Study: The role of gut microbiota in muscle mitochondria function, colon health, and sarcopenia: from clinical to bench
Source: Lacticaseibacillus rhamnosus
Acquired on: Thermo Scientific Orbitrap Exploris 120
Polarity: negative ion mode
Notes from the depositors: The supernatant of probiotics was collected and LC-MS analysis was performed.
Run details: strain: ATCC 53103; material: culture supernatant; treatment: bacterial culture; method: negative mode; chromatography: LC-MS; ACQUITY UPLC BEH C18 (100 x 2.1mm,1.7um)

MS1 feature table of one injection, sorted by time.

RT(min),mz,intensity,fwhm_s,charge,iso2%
2.71,250.1,1.0e6,3,-,-
2.71,245.1,6.2e5,3,-,-
2.71,446.2,2.1e5,3,-,-
2.72,277.1,9.3e5,3,-,-
2.72,126.0,8.6e5,3,-,-
2.72,243.1,5.8e5,4,-,-
2.72,427.2,5.5e5,4,-,-
2.72,222.1,3.8e5,5,-,-
2.72,82.0,2.8e5,2,-,-
2.72,412.1,1.9e5,3,-,-
2.75,246.1,6.6e5,3,-,-
2.75,255.2,6.5e5,3,-,-
2.75,369.2,6.0e5,7,1,-
2.75,471.2,2.8e5,8,-,-
2.76,74.0,1.1e6,4,-,-
2.76,268.2,8.5e5,3,-,-
2.76,515.3,2.3e5,5,-,-
2.77,103.0,1.5e6,3,-,-
2.77,340.1,1.2e6,5,-,-
2.77,381.1,5.3e5,3,-,-
2.77,247.2,4.3e5,3,-,-
2.77,379.2,4.1e5,3,-,-
2.77,299.1,3.8e5,7,-,-
2.77,372.1,3.1e5,3,-,-
2.77,306.1,2.8e5,4,-,-
2.77,559.3,2.4e5,3,-,-
2.77,454.1,1.7e5,2,-,-
2.78,398.2,1.4e6,3,-,-
2.78,439.2,9.8e5,2,1,-
2.78,175.0,8.6e5,3,-,-
2.78,207.1,8.6e5,3,-,-
2.78,338.1,8.0e5,3,-,-
2.78,448.2,6.1e5,6,-,-
2.78,181.1,5.9e5,4,-,-
2.78,407.2,5.8e5,3,1,-
2.78,351.2,5.3e5,3,1,-
2.78,444.2,3.9e5,3,-,-
2.78,344.1,2.6e5,3,-,-
2.78,603.3,2.5e5,3,-,-
2.78,214.1,2.5e5,5,-,-
2.78,428.2,2.2e5,9,-,-
2.78,488.2,1.9e5,4,-,-
2.78,292.1,1.9e5,3,-,-
2.78,474.2,1.5e5,5,-,-
2.78,405.2,1.3e5,6,-,-
2.79,283.2,9.1e5,4,1,-
2.79,395.2,7.3e5,3,-,-
2.79,332.2,6.2e5,3,-,-
2.79,359.2,6.2e5,3,-,-
2.79,231.1,5.5e5,3,-,-
2.79,472.2,5.3e5,3,-,-
2.79,492.3,4.7e5,4,1,-
2.79,253.1,4.6e5,4,-,-
2.79,232.1,3.7e5,3,-,-
2.79,256.1,3.5e5,3,-,-
2.79,346.2,3.1e5,4,-,-
2.79,295.1,2.9e5,3,-,-
2.79,469.2,2.5e5,3,-,-
2.79,425.2,1.5e5,6,-,-
2.79,498.3,1.5e5,5,-,-
2.79,337.1,1.4e5,3,-,-
2.79,371.2,8.7e4,5,-,-
2.80,114.0,1.3e6,3,-,-
2.80,307.1,1.3e6,6,1,-
2.80,172.1,1.3e6,3,-,-
2.80,221.1,1.0e6,5,-,-
2.80,255.2,5.8e5,3,-,-
2.80,261.1,5.6e5,3,-,-
2.80,432.2,4.4e5,2,-,-
2.80,462.2,4.0e5,3,-,-
2.80,434.2,3.7e5,3,1,-
2.80,235.1,3.6e5,4,-,-
2.80,304.0,3.4e5,3,-,-
2.80,294.1,2.4e5,3,-,-
2.80,209.1,2.0e5,4,-,-
2.80,301.1,1.9e5,5,-,-
2.80,468.2,1.8e5,5,-,-
2.80,271.1,1.7e5,3,-,-
2.80,278.1,1.7e5,5,-,-
2.80,643.3,9.5e4,5,-,-
2.80,458.2,9.4e4,3,-,-
2.80,388.2,8.4e4,5,-,-
2.80,125.0,8.0e4,9,-,-
2.80,86.0,7.9e4,7,-,-
2.81,391.1,1.4e6,3,1,12
2.81,262.1,7.4e5,3,-,-
2.81,465.2,4.1e5,3,-,-
2.81,167.1,3.6e5,3,-,-
2.81,421.1,2.4e5,3,-,-
2.81,224.1,2.2e5,5,-,-
2.81,366.2,1.9e5,3,-,-
2.81,70.0,1.4e5,3,-,-
2.81,280.1,1.2e5,5,-,-
2.81,206.1,9.5e4,5,-,-
2.82,623.3,1.0e6,3,1,-
2.82,441.1,4.7e5,6,-,-
2.82,418.1,3.6e5,3,-,-
2.82,326.1,2.8e5,5,-,-
2.82,274.1,1.6e5,5,-,-
2.82,269.2,1.2e5,10,-,-
